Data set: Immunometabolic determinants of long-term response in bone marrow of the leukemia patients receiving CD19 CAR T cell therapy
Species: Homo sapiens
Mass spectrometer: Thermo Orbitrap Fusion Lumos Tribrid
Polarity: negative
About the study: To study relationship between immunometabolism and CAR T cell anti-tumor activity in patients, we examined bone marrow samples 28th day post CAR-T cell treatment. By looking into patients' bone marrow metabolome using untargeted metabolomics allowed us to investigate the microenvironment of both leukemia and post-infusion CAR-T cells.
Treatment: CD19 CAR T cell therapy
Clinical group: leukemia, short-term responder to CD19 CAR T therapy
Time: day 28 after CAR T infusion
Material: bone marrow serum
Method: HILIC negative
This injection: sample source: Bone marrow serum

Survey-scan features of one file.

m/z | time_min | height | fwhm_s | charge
327.130 | 5.43 | 2.5e5 | 8 | -
630.378 | 5.43 | 1.4e5 | 3 | -
608.393 | 5.43 | 1.1e5 | 3 | -
245.103 | 5.43 | 8.6e4 | 22 | -
97.066 | 5.43 | 6.7e4 | 20 | -
277.054 | 5.44 | 8.9e5 | 14 | -
626.347 | 5.44 | 2.9e5 | 3 | 1
628.363 | 5.44 | 2.1e5 | 4 | 1
171.139 | 5.44 | 1.0e5 | 6 | -
286.152 | 5.44 | 7.2e4 | 10 | -
253.093 | 5.45 | 1.4e5 | 10 | -
565.363 | 5.45 | 7.1e4 | 3 | -
528.310 | 5.46 | 7.4e5 | 4 | 1
530.326 | 5.46 | 3.1e5 | 4 | 1
135.012 | 5.46 | 2.3e5 | 6 | -
193.070 | 5.46 | 2.2e5 | 7 | -
192.067 | 5.46 | 1.4e5 | 9 | -
116.072 | 5.46 | 9.3e4 | 112 | -
130.087 | 5.46 | 8.1e4 | 15 | -
229.108 | 5.46 | 6.9e4 | 18 | -
202.108 | 5.46 | 1.9e5 | 6 | -
563.347 | 5.46 | 8.0e4 | 3 | -
568.363 | 5.47 | 1.0e6 | 4 | 1
494.326 | 5.47 | 2.7e5 | 5 | -
481.281 | 5.47 | 2.4e5 | 3 | 1
600.332 | 5.47 | 1.3e5 | 4 | -
100.004 | 5.47 | 8.9e4 | 13 | -
389.291 | 5.47 | 8.5e4 | 38 | -
497.168 | 5.47 | 7.5e4 | 10 | -
464.315 | 5.48 | 5.7e5 | 2 | -
119.035 | 5.48 | 4.3e5 | 184 | -
492.310 | 5.48 | 7.3e4 | 5 | -
279.233 | 5.49 | 7.2e5 | 11 | 1
124.122 | 5.49 | 5.5e5 | 300 | -
462.300 | 5.49 | 4.0e5 | 2 | -
561.380 | 5.49 | 3.4e5 | 3 | -
566.347 | 5.49 | 2.0e5 | 4 | -
78.959 | 5.49 | 1.3e5 | 5 | -
138.590 | 5.49 | 1.3e5 | 3 | -
138.586 | 5.49 | 1.3e5 | 3 | -
288.003 | 5.49 | 1.0e5 | 7 | -
224.069 | 5.49 | 9.5e4 | 5 | -
278.057 | 5.49 | 9.0e4 | 14 | -
151.061 | 5.49 | 7.2e4 | 9 | -
145.087 | 5.49 | 6.6e4 | 46 | -
283.103 | 5.50 | 1.2e6 | 11 | 1
157.062 | 5.50 | 8.2e5 | 26 | 1
293.049 | 5.50 | 6.9e5 | 5 | 1
179.056 | 5.50 | 6.1e5 | 7 | 1
566.383 | 5.50 | 6.0e5 | 3 | 1
537.332 | 5.50 | 5.0e5 | 3 | 1
172.098 | 5.50 | 4.6e5 | 6 | -
524.279 | 5.50 | 4.4e5 | 2 | -
495.273 | 5.50 | 3.5e5 | 3 | 1
576.331 | 5.50 | 3.4e5 | 3 | 1
178.299 | 5.50 | 3.0e5 | 3 | -
178.295 | 5.50 | 2.9e5 | 3 | -
98.036 | 5.50 | 2.6e5 | 7 | -
161.046 | 5.50 | 2.5e5 | 82 | -
530.302 | 5.50 | 2.1e5 | 5 | -
267.072 | 5.50 | 2.1e5 | 7 | -
492.346 | 5.50 | 1.9e5 | 3 | -
557.321 | 5.50 | 1.5e5 | 5 | -
282.047 | 5.50 | 1.4e5 | 14 | -
145.051 | 5.50 | 1.3e5 | 21 | -
292.192 | 5.50 | 1.2e5 | 3 | -
432.954 | 5.50 | 1.2e5 | 7 | -
409.237 | 5.50 | 1.0e5 | 3 | -
584.358 | 5.50 | 1.0e5 | 2 | -
125.036 | 5.50 | 9.7e4 | 54 | -
208.146 | 5.50 | 9.4e4 | 6 | -
239.077 | 5.50 | 9.2e4 | 6 | -
259.119 | 5.50 | 8.4e4 | 18 | -
502.294 | 5.51 | 2.8e5 | 3 | -
598.374 | 5.51 | 1.6e5 | 5 | -
636.351 | 5.51 | 1.4e5 | 4 | -
211.061 | 5.51 | 9.9e4 | 8 | -
540.331 | 5.52 | 1.1e6 | 3 | 1
466.294 | 5.52 | 4.2e5 | 2 | -
397.224 | 5.52 | 1.7e5 | 2 | -
435.134 | 5.52 | 1.3e5 | 3 | -
466.331 | 5.53 | 4.4e5 | 2 | -
81.046 | 5.53 | 1.7e5 | 30 | -
350.151 | 5.53 | 1.2e5 | 2 | -
215.033 | 5.54 | 6.8e5 | 6 | -
217.030 | 5.54 | 2.2e5 | 5 | -
242.052 | 5.54 | 1.8e5 | 7 | -
152.023 | 5.54 | 1.4e5 | 5 | -
108.020 | 5.54 | 1.4e5 | 6 | -
167.002 | 5.54 | 1.1e5 | 12 | -
213.017 | 5.54 | 8.3e4 | 17 | -
296.100 | 5.54 | 6.7e4 | 11 | -
526.294 | 5.55 | 6.6e5 | 3 | 1
250.951 | 5.56 | 3.2e5 | 5 | 1
186.056 | 5.56 | 2.8e5 | 6 | -
142.066 | 5.56 | 2.6e5 | 6 | -
134.895 | 5.56 | 2.2e5 | 9 | -
160.936 | 5.56 | 1.7e5 | 16 | -
214.022 | 5.56 | 1.3e5 | 5 | -
407.169 | 5.56 | 7.2e4 | 6 | -
136.892 | 5.56 | 7.1e4 | 8 | -
502.294 | 5.57 | 1.2e6 | 2 | 1
265.019 | 5.57 | 2.4e5 | 6 | -
482.316 | 5.57 | 1.8e5 | 2 | -
303.233 | 5.57 | 1.1e5 | 2 | -
170.082 | 5.57 | 7.7e4 | 14 | -
449.255 | 5.58 | 2.7e5 | 2 | -
498.263 | 5.58 | 2.0e5 | 2 | -
466.294 | 5.59 | 2.1e5 | 2 | -
558.282 | 5.60 | 1.4e5 | 2 | -
325.129 | 5.60 | 1.3e5 | 6 | -
165.092 | 5.60 | 8.2e4 | 8 | -
474.263 | 5.61 | 3.8e5 | 2 | 1
583.257 | 5.61 | 2.5e5 | 4 | 1
598.373 | 5.61 | 1.1e5 | 5 | 1
450.263 | 5.62 | 3.9e5 | 3 | -
320.114 | 5.62 | 1.3e5 | 6 | 1
355.072 | 5.63 | 1.4e5 | 3 | -
281.088 | 5.66 | 2.5e5 | 11 | -
242.958 | 5.66 | 6.6e4 | 9 | -
457.237 | 5.67 | 4.5e5 | 3 | 1
188.018 | 5.67 | 1.7e5 | 8 | -
305.056 | 5.67 | 8.7e4 | 7 | -
185.043 | 5.67 | 5.3e5 | 15 | -
435.252 | 5.67 | 1.7e5 | 2 | -
241.075 | 5.67 | 1.6e5 | 15 | -
213.038 | 5.67 | 1.2e5 | 15 | -
214.077 | 5.67 | 8.7e4 | 5 | -
215.073 | 5.68 | 3.5e5 | 6 | 1
570.342 | 5.68 | 3.0e5 | 4 | 1
496.305 | 5.68 | 9.9e4 | 4 | -
270.005 | 5.68 | 9.5e4 | 12 | -
129.036 | 5.68 | 8.3e4 | 9 | -
245.043 | 5.68 | 7.1e4 | 6 | -
245.093 | 5.68 | 7.1e4 | 3 | -
197.046 | 5.68 | 7.0e4 | 10 | -
614.369 | 5.68 | 6.7e4 | 4 | -
433.236 | 5.69 | 8.3e5 | 3 | 1
581.241 | 5.69 | 2.8e5 | 3 | 1
160.999 | 5.69 | 1.1e5 | 8 | -
103.048 | 5.70 | 7.6e4 | 13 | -
510.253 | 5.71 | 7.2e5 | 2 | 1
185.963 | 5.71 | 2.7e5 | 14 | -
409.236 | 5.71 | 2.2e5 | 2 | -
163.007 | 5.71 | 8.8e4 | 12 | -
195.906 | 5.71 | 6.6e4 | 12 | -
331.176 | 5.72 | 2.3e5 | 2 | -
141.092 | 5.72 | 1.6e5 | 3 | -
146.966 | 5.72 | 1.1e5 | 10 | -
73.030 | 5.73 | 8.3e5 | 2 | -
246.044 | 5.73 | 6.7e5 | 5 | 1
194.906 | 5.74 | 4.5e5 | 12 | -
277.005 | 5.74 | 2.9e5 | 14 | -
232.925 | 5.74 | 2.6e5 | 11 | -
272.883 | 5.74 | 2.3e5 | 10 | -
350.108 | 5.74 | 2.1e5 | 5 | -
306.082 | 5.74 | 2.1e5 | 4 | -
457.236 | 5.74 | 2.0e5 | 3 | -
208.935 | 5.74 | 2.0e5 | 11 | -
235.954 | 5.74 | 1.2e5 | 10 | -
260.055 | 5.74 | 1.0e5 | 3 | -
286.912 | 5.74 | 1.0e5 | 8 | -
304.080 | 5.74 | 9.5e4 | 3 | -
313.931 | 5.74 | 9.0e4 | 7 | -
328.126 | 5.74 | 7.9e4 | 5 | -
568.133 | 5.74 | 7.9e4 | 2 | -
210.932 | 5.74 | 7.8e4 | 10 | -
286.951 | 5.74 | 7.4e4 | 10 | -
128.047 | 5.75 | 2.4e5 | 6 | -
497.276 | 5.75 | 2.0e5 | 3 | -
134.061 | 5.75 | 9.4e4 | 3 | -
548.233 | 5.76 | 1.3e5 | 2 | -
511.303 | 5.76 | 1.2e5 | 2 | -
533.285 | 5.76 | 7.8e4 | 2 | -
574.337 | 5.76 | 7.4e4 | 2 | -
435.252 | 5.76 | 7.0e4 | 3 | -
530.310 | 5.77 | 2.3e5 | 3 | -
313.120 | 5.77 | 2.1e5 | 2 | -
181.000 | 5.77 | 1.2e5 | 17 | -
506.266 | 5.77 | 9.2e4 | 2 | -
226.979 | 5.77 | 7.9e4 | 15 | -
507.224 | 5.78 | 9.6e5 | 2 | 1
254.063 | 5.78 | 7.3e4 | 12 | -
172.958 | 5.78 | 5.4e5 | 8 | -
269.151 | 5.78 | 2.8e5 | 3 | -
236.953 | 5.78 | 1.3e5 | 11 | -
369.156 | 5.79 | 8.8e5 | 2 | 1
217.003 | 5.79 | 5.6e5 | 11 | 1
196.994 | 5.79 | 2.9e5 | 7 | -
179.038 | 5.79 | 2.2e5 | 37 | 1
193.062 | 5.79 | 1.9e5 | 3 | -
154.947 | 5.79 | 1.7e5 | 8 | -
147.066 | 5.79 | 1.6e5 | 11 | -
234.976 | 5.79 | 1.5e5 | 13 | -
256.961 | 5.79 | 8.5e4 | 9 | -
328.162 | 5.79 | 7.7e4 | 2 | -
254.961 | 5.79 | 6.6e4 | 5 | -
119.017 | 5.80 | 6.4e5 | 13 | -
154.037 | 5.80 | 1.7e5 | 5 | -
295.115 | 5.80 | 1.4e5 | 3 | -
302.042 | 5.80 | 1.3e5 | 4 | -
111.031 | 5.80 | 1.3e5 | 5 | -
583.257 | 5.80 | 1.2e5 | 3 | 1
221.031 | 5.80 | 9.7e4 | 5 | -
123.020 | 5.80 | 9.3e4 | 12 | -
215.010 | 5.80 | 7.6e4 | 4 | -
310.187 | 5.81 | 2.9e5 | 3 | 1
266.161 | 5.81 | 1.8e5 | 3 | -
269.135 | 5.81 | 1.1e5 | 3 | -
253.093 | 5.81 | 1.0e5 | 4 | -
134.047 | 5.81 | 8.2e4 | 30 | -
190.054 | 5.82 | 3.5e5 | 3 | -
188.035 | 5.82 | 2.8e5 | 3 | -
144.045 | 5.82 | 2.1e5 | 6 | -
166.018 | 5.84 | 2.8e5 | 11 | -
261.029 | 5.84 | 1.4e5 | 15 | -
307.080 | 5.84 | 6.7e4 | 2 | -
208.935 | 5.85 | 4.3e5 | 2 | -
146.966 | 5.85 | 1.9e5 | 3 | -
210.931 | 5.85 | 1.8e5 | 2 | -
160.999 | 5.85 | 1.5e5 | 2 | -
266.028 | 5.85 | 8.1e4 | 2 | -
263.054 | 5.85 | 7.1e4 | 2 | -
117.929 | 5.86 | 4.6e5 | 5 | 1
114.934 | 5.86 | 1.9e5 | 5 | -
118.927 | 5.86 | 1.1e5 | 5 | -
161.914 | 5.86 | 9.0e4 | 3 | -
194.906 | 5.87 | 5.5e5 | 4 | -
159.939 | 5.87 | 2.7e5 | 9 | 1
239.009 | 5.87 | 2.5e5 | 3 | -
236.953 | 5.87 | 2.1e5 | 4 | -
119.947 | 5.87 | 1.6e5 | 3 | -
156.067 | 5.87 | 1.5e5 | 3 | -
391.042 | 5.87 | 1.3e5 | 2 | -
213.880 | 5.87 | 1.0e5 | 5 | -
216.854 | 5.87 | 1.0e5 | 3 | -
280.976 | 5.87 | 8.4e4 | 2 | -
125.900 | 5.87 | 8.0e4 | 9 | -
224.917 | 5.87 | 7.3e4 | 2 | -
176.039 | 5.87 | 1.1e6 | 2 | -
263.950 | 5.87 | 6.9e5 | 3 | 1
556.130 | 5.87 | 3.4e5 | 2 | -
261.892 | 5.87 | 2.8e5 | 4 | -
162.843 | 5.87 | 2.8e5 | 3 | -
201.802 | 5.87 | 2.6e5 | 3 | -
164.839 | 5.87 | 2.6e5 | 3 | -
227.044 | 5.87 | 2.6e5 | 3 | -
170.833 | 5.87 | 2.4e5 | 3 | -
163.040 | 5.87 | 2.2e5 | 3 | -
213.017 | 5.87 | 2.2e5 | 3 | -
215.033 | 5.87 | 2.2e5 | 3 | -
160.936 | 5.87 | 2.1e5 | 5 | -
173.004 | 5.87 | 1.6e5 | 5 | -
168.836 | 5.87 | 1.5e5 | 3 | -
167.837 | 5.87 | 1.5e5 | 4 | -
79.957 | 5.87 | 1.3e5 | 10 | -
166.836 | 5.87 | 1.3e5 | 3 | -
172.830 | 5.87 | 1.3e5 | 3 | -
199.038 | 5.87 | 1.2e5 | 3 | -
193.815 | 5.87 | 1.2e5 | 2 | -
329.153 | 5.87 | 1.1e5 | 3 | -
185.022 | 5.87 | 1.1e5 | 3 | -
371.105 | 5.87 | 1.1e5 | 3 | -
154.869 | 5.87 | 1.0e5 | 3 | -
152.884 | 5.87 | 1.0e5 | 2 | -
200.033 | 5.87 | 9.5e4 | 3 | -
150.887 | 5.87 | 9.4e4 | 2 | -
116.010 | 5.87 | 9.1e4 | 9 | -
493.245 | 5.87 | 8.5e4 | 3 | -
182.950 | 5.87 | 8.4e4 | 2 | -
229.041 | 5.87 | 8.2e4 | 3 | -
225.052 | 5.87 | 7.8e4 | 9 | -
171.831 | 5.87 | 7.8e4 | 3 | -
444.276 | 5.87 | 7.3e4 | 2 | -
215.014 | 5.87 | 7.3e4 | 3 | -
217.029 | 5.87 | 7.2e4 | 3 | -
238.913 | 5.87 | 6.9e4 | 3 | -
175.001 | 5.87 | 6.7e4 | 5 | -
94.925 | 5.88 | 1.0e6 | 3 | -
132.900 | 5.88 | 8.5e5 | 4 | -
153.869 | 5.88 | 7.9e5 | 4 | -
155.866 | 5.88 | 5.1e5 | 4 | -
144.870 | 5.88 | 3.8e5 | 2 | -
279.099 | 5.88 | 3.6e5 | 2 | -
128.999 | 5.88 | 3.5e5 | 3 | -
191.020 | 5.88 | 3.3e5 | 5 | -
146.867 | 5.88 | 3.0e5 | 3 | -
505.209 | 5.88 | 2.8e5 | 2 | -
507.224 | 5.88 | 2.7e5 | 2 | -
239.905 | 5.88 | 2.4e5 | 3 | -
223.029 | 5.88 | 2.0e5 | 3 | -
130.996 | 5.88 | 2.0e5 | 3 | -
96.922 | 5.88 | 1.9e5 | 3 | -
225.026 | 5.88 | 1.6e5 | 3 | -
169.834 | 5.88 | 1.6e5 | 4 | -
183.139 | 5.88 | 1.6e5 | 4 | -
138.890 | 5.88 | 1.5e5 | 4 | -
465.250 | 5.88 | 1.4e5 | 2 | -
359.113 | 5.88 | 1.4e5 | 2 | -
241.903 | 5.88 | 1.4e5 | 4 | -
108.902 | 5.88 | 1.3e5 | 3 | -
148.864 | 5.88 | 1.1e5 | 2 | -
195.045 | 5.88 | 1.0e5 | 3 | -
110.899 | 5.88 | 8.0e4 | 3 | -
192.030 | 5.88 | 8.0e4 | 11 | -
220.971 | 5.88 | 7.9e4 | 3 | -
157.863 | 5.88 | 7.6e4 | 3 | -
255.822 | 5.89 | 1.1e6 | 4 | -
257.819 | 5.89 | 9.7e5 | 4 | -
309.101 | 5.89 | 4.5e5 | 2 | -
259.816 | 5.89 | 3.2e5 | 4 | -
232.976 | 5.89 | 2.6e5 | 3 | -
267.073 | 5.89 | 1.8e5 | 4 | 1
263.889 | 5.89 | 1.7e5 | 4 | -
96.970 | 5.89 | 7.5e4 | 4 | -
256.822 | 5.89 | 7.1e4 | 3 | -
288.620 | 5.89 | 7.0e4 | 4 | -
255.135 | 5.90 | 2.2e5 | 3 | -
307.119 | 5.90 | 1.6e5 | 3 | 1
219.845 | 5.90 | 1.5e5 | 5 | -
221.842 | 5.90 | 9.9e4 | 5 | -
258.819 | 5.90 | 7.0e4 | 4 | -
158.082 | 5.91 | 1.5e5 | 3 | -
540.136 | 5.91 | 8.0e4 | 2 | -
364.103 | 5.91 | 7.4e4 | 2 | -
166.132 | 5.92 | 3.6e5 | 3 | 1
151.007 | 5.92 | 1.9e5 | 4 | -
139.985 | 5.94 | 8.6e4 | 7 | -
116.929 | 5.97 | 6.0e5 | 2 | -
70.946 | 5.98 | 4.4e5 | 2 | -
470.088 | 6.00 | 2.1e5 | 3 | 1
70.946 | 6.01 | 5.7e5 | 3 | -
72.943 | 6.04 | 5.4e5 | 13 | -
87.973 | 6.05 | 3.8e5 | 14 | -
140.976 | 6.05 | 3.5e5 | 15 | -
142.973 | 6.05 | 3.3e5 | 15 | -
89.970 | 6.05 | 2.8e5 | 14 | -
195.976 | 6.05 | 2.1e5 | 14 | -
193.979 | 6.05 | 1.7e5 | 14 | -
125.946 | 6.05 | 1.3e5 | 15 | -
123.949 | 6.05 | 1.2e5 | 14 | -
144.970 | 6.05 | 1.1e5 | 15 | -
197.973 | 6.05 | 1.1e5 | 14 | -
108.920 | 6.05 | 7.9e4 | 14 | -
106.923 | 6.05 | 7.6e4 | 14 | -
70.946 | 6.06 | 6.4e5 | 3 | -
72.943 | 6.06 | 5.3e5 | 2 | -
87.009 | 6.06 | 3.5e5 | 3 | -
74.940 | 6.06 | 1.1e5 | 13 | -
121.078 | 6.09 | 1.7e5 | 12 | -
277.145 | 6.09 | 1.1e5 | 14 | 1
162.982 | 6.09 | 1.3e5 | 14 | -
75.009 | 6.10 | 7.4e5 | 17 | -
121.044 | 6.10 | 6.6e5 | 9 | 1
129.056 | 6.10 | 6.3e5 | 14 | 1
151.071 | 6.10 | 4.3e5 | 13 | -
152.117 | 6.10 | 1.1e5 | 15 | -
122.084 | 6.10 | 7.8e4 | 12 | -
94.995 | 6.10 | 7.5e4 | 8 | -
88.004 | 6.10 | 7.2e4 | 18 | -
186.077 | 6.11 | 7.5e4 | 3 | -
160.842 | 6.12 | 6.2e5 | 10 | -
462.177 | 6.12 | 2.2e5 | 5 | 1
470.088 | 6.12 | 2.0e5 | 2 | -
252.045 | 6.12 | 1.9e5 | 2 | -
164.836 | 6.12 | 1.6e5 | 7 | -
132.868 | 6.12 | 1.5e5 | 13 | -
156.912 | 6.12 | 1.4e5 | 11 | -
134.866 | 6.12 | 9.5e4 | 12 | -
156.945 | 6.12 | 8.3e4 | 14 | -
241.119 | 6.12 | 8.0e4 | 2 | -
103.040 | 6.13 | 1.1e6 | 15 | -
206.095 | 6.13 | 8.8e5 | 2 | 1
145.062 | 6.13 | 7.3e5 | 3 | -
162.839 | 6.13 | 6.0e5 | 10 | -
194.906 | 6.13 | 5.2e5 | 3 | -
222.077 | 6.13 | 4.1e5 | 2 | -
208.935 | 6.13 | 3.0e5 | 3 | -
159.939 | 6.13 | 2.5e5 | 14 | -
210.931 | 6.13 | 1.8e5 | 3 | -
299.080 | 6.13 | 1.8e5 | 2 | -
363.029 | 6.13 | 1.1e5 | 3 | -
270.044 | 6.13 | 1.0e5 | 3 | -
127.051 | 6.13 | 9.6e4 | 3 | -
128.035 | 6.13 | 9.1e4 | 6 | -
195.906 | 6.13 | 9.0e4 | 2 | -
540.136 | 6.13 | 6.8e4 | 2 | -
305.034 | 6.13 | 6.8e4 | 9 | -
92.928 | 6.14 | 1.1e6 | 3 | -
170.119 | 6.14 | 7.8e5 | 4 | 1
300.040 | 6.14 | 2.4e5 | 13 | 1
181.000 | 6.14 | 2.3e5 | 9 | 1
619.290 | 6.14 | 1.6e5 | 3 | 1
129.019 | 6.14 | 1.5e5 | 14 | -
167.837 | 6.14 | 1.2e5 | 21 | -
113.994 | 6.14 | 1.0e5 | 13 | -
131.035 | 6.14 | 9.5e4 | 17 | -
129.994 | 6.14 | 7.4e4 | 10 | -
128.999 | 6.15 | 8.4e5 | 3 | -
223.029 | 6.15 | 6.0e5 | 3 | -
